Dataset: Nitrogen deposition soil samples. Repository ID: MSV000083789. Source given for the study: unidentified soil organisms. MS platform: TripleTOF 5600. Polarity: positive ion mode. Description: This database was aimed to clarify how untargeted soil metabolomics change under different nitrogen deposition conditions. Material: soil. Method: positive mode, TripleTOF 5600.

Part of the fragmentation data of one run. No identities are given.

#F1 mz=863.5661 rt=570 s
vs [50-100%]	219.1739 80.0509
s [15-50%]	863.5724
m [4-15%]	828.5507 809.5524
w [0-4%]	203.1418 845.6650 95.0879 121.1012

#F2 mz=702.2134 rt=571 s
vs [50-100%]	666.5977
s [15-50%]	385.3298 402.3555 384.3269 684.6069
m [4-15%]	355.0677 401.3517 371.0999 341.0166 429.0880 667.6088
w [0-4%]	356.3020 281.0524 665.5900 355.2992 267.0012 445.1154 223.0627 131.0861 368.3047 297.0837 105.0710

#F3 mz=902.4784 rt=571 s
vs [50-100%]	540.2593 460.3307 902.4705 870.4498
s [15-50%]	687.3181
m [4-15%]	572.2796 547.2925 409.4093 719.3476 515.2677 189.1015 276.2672 388.2185 884.4319 120.0802
w [0-4%]	867.4893 443.2951 673.6553 159.0914 315.1204 443.3183 157.0744

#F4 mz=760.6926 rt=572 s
vs [50-100%]	665.5935
s [15-50%]	384.3260 701.6183 401.3529 683.6035
m [4-15%]	760.6888 666.5991 751.6268
w [0-4%]	751.6008 355.2954 367.3097 598.5287 702.6183 648.5858 701.5767 684.5960 683.5609 131.0854 742.5815 243.2124 201.1672

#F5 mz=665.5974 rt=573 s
vs [50-100%]	647.6439 665.6038
s [15-50%]	384.3275 401.3550 381.3797
m [4-15%]	435.3586 630.4804 231.1687 407.3705 383.3963 647.6968 552.4496 337.2801 366.3697 435.3884 364.3575 630.5063 349.2577 185.1682
w [0-4%]	159.1197 100.1128 105.0707

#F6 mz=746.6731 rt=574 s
vs [50-100%]	665.5960 701.6162
s [15-50%]	384.3248 723.6012 401.3501 693.6228 683.5865
m [4-15%]	683.6158 355.2971 429.3831 729.6636 702.6373 729.6394 412.3588 729.6174
w [0-4%]	711.6514 723.5543 746.6741 666.5927 131.0840 401.3175 367.2977

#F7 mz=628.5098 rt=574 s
vs [50-100%]	610.5264 565.4277 592.5466
s [15-50%]	297.2524 167.1457 592.5040 575.4586 105.0713
m [4-15%]	269.2372 575.4874 107.0861 95.0887 277.2181 109.1016

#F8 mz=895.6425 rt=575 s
vs [50-100%]	195.0370 701.6177
s [15-50%]	665.5823 701.6492 665.6047 401.3463
m [4-15%]	679.6034 379.3853 683.6099 665.5467 659.4718 116.9669 878.4535 860.6649 683.5822

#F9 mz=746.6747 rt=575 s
vs [50-100%]	665.5935 701.6091 384.3249
s [15-50%]	401.3487 693.6271 729.6432 683.6051
m [4-15%]	355.2918 429.3845 666.5919 367.3074 663.5089 711.6430
w [0-4%]	412.3602 105.0694 117.0676 746.6802 215.1833 711.5160 665.6499 122.0954 201.1681

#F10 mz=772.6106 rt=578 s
vs [50-100%]	384.3277
s [15-50%]	665.6024 772.6061 401.3463 355.3039 131.0883
m [4-15%]	719.5302 367.3087 117.0740 105.0700 407.3526 401.3755 385.3353 89.0602 755.6043 719.5975 201.1696 701.6267 384.3517
w [0-4%]	135.1178 445.3708 145.0987

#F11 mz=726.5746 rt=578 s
vs [50-100%]	645.6304 681.6461
s [15-50%]	709.5375 381.3823 691.5491 663.6312
m [4-15%]	663.6509 690.6199 691.5220 691.4596 421.3880 243.1714 708.5685 578.4423 578.4705 364.3608 710.5363 690.5660 86.0983 449.3678
w [0-4%]	100.1119 709.5784

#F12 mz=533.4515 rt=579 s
vs [50-100%]	533.4479
w [0-4%]	480.4067 95.0852

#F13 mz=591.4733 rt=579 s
vs [50-100%]	591.4701
s [15-50%]	573.4961 574.2782 282.2836 574.2985
m [4-15%]	556.4521 574.4218 574.3169 520.4908 111.0434 80.0518 310.3087 155.0767

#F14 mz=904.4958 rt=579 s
vs [50-100%]	542.2704
s [15-50%]	462.3466
m [4-15%]	872.4687 851.6527 872.4971 886.6246 204.1229 689.3436 525.2482 689.2898 574.3024 423.3708
w [0-4%]	275.2378 886.5068 886.6583 851.5950 189.1000 120.0774 887.5573 133.1035 887.6700 201.1716

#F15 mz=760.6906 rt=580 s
vs [50-100%]	665.5916 701.6220
s [15-50%]	384.3236 401.3529 683.6041
w [0-4%]	742.6215 683.6606 666.6008 355.3017 666.5847 707.5524 580.4698 355.2891 702.6011 725.4986 683.5674 562.4811 279.2592

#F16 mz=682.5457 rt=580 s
vs [50-100%]	646.6320
s [15-50%]	382.3856 664.6388 381.3842 665.5154
m [4-15%]	365.3603 217.1539 449.3739 364.3575 566.4585
w [0-4%]	493.3891 100.1117 86.0976 213.1584 682.5451 383.2428 421.3730 548.4461 647.6318 664.5923 330.2338 628.6184

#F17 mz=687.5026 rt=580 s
vs [50-100%]	381.3820 588.4327 669.6132 646.6334 382.3836
s [15-50%]	646.6095 387.3488 670.6106 370.3104 657.5020 664.6495 386.3466 669.6676 489.3653 651.5062 404.3755 494.3915 651.5803 385.3177 421.3764
m [4-15%]	105.0725 415.3385

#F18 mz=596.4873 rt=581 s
vs [50-100%]	561.4446
s [15-50%]	311.2580
m [4-15%]	251.1990 281.0499 578.5148 325.2403 326.9676 560.4585
w [0-4%]	181.1532 561.3800 340.3578 97.1037 95.0852 248.9875 149.1324 97.0648 189.1659 325.2216 81.0723 311.2933 109.1006 167.1162

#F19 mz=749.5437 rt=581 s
vs [50-100%]	384.3277 749.5522
s [15-50%]	665.6038 569.5056 551.4767 355.2950 401.3566
m [4-15%]	131.0886 731.5236 386.3340 668.6156 401.3409 367.3070 704.6223 668.5800 423.3562 714.5203 701.6017 650.5118 91.0527 145.1052
w [0-4%]	105.0705

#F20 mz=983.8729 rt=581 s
vs [50-100%]	665.5985 983.8705
s [15-50%]	947.8372 401.3577 384.3276 965.8452 683.5897
m [4-15%]	683.6188 947.8940 665.5573 965.9150
w [0-4%]	387.3466 665.6501 568.4135 401.3356

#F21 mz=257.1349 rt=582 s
vs [50-100%]	257.1319
m [4-15%]	102.0926 75.0615 58.0743 42.0481

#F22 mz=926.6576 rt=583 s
vs [50-100%]	707.6224 926.6674
s [15-50%]	873.6683 579.5080 908.7365 337.2869 891.6745 891.4214 855.5814
m [4-15%]	909.5728 891.5629 571.4080 909.6940 891.5944 855.6516 707.5576 131.0800 123.1177
w [0-4%]	831.6382 109.1037

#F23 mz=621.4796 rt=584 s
vs [50-100%]	621.4855
m [4-15%]	619.4866
w [0-4%]	604.3461 601.4780 334.2407 195.0388 413.3449 97.0712 91.0575 332.2283 283.2281 196.1698 123.1200 109.1030

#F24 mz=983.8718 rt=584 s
vs [50-100%]	665.5950 983.8782
s [15-50%]	401.3535 965.8431
m [4-15%]	965.8907 384.3274 947.8661 683.6224 666.6055
w [0-4%]	980.7878 714.5460 683.5762 367.3009

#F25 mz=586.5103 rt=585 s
vs [50-100%]	550.5119
s [15-50%]	551.4537 550.4827 533.4529 175.1532 568.5071 251.1988 111.1148 568.4539 568.4774 533.4680 133.0814 89.0583
m [4-15%]	141.1231 568.5353 299.2497 125.0931 163.0764 569.4106 550.4575 81.0719 401.3097

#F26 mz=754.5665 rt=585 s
vs [50-100%]	704.6625 718.6196
s [15-50%]	754.5623 719.5798 381.3807 645.6450 704.5248 701.5052 701.5433 681.6459 645.6163 386.3215 704.6373 737.5552 719.5002 719.5421 701.5643 386.3590 336.1347 736.5754
m [4-15%]	461.3663 426.3402

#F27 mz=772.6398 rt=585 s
vs [50-100%]	737.5405
s [15-50%]	295.2297 203.1805 407.3757 772.6357 407.3623 701.5549 645.5732 338.3470 754.5335 737.5705 427.3484 338.3362
m [4-15%]	81.0717 213.1534 411.3413 395.3546 175.1468 309.2097 755.6125 701.5980 683.5667

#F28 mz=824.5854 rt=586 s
vs [50-100%]	789.5439
s [15-50%]	429.3669
m [4-15%]	771.5316 429.3014 753.5483 547.4609 511.3825 411.2885 411.3062 411.3791 225.1839
w [0-4%]	807.5570 771.5778 491.3373 473.3263 790.5587 753.5137 357.2410 491.3132 486.3438 485.3103 245.1885

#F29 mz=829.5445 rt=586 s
vs [50-100%]	829.5469
m [4-15%]	811.5521 587.3951
w [0-4%]	487.3049 794.5595 492.3476 811.5154 811.6120 794.6683 789.5721

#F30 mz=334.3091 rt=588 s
vs [50-100%]	334.3092
m [4-15%]	73.0281
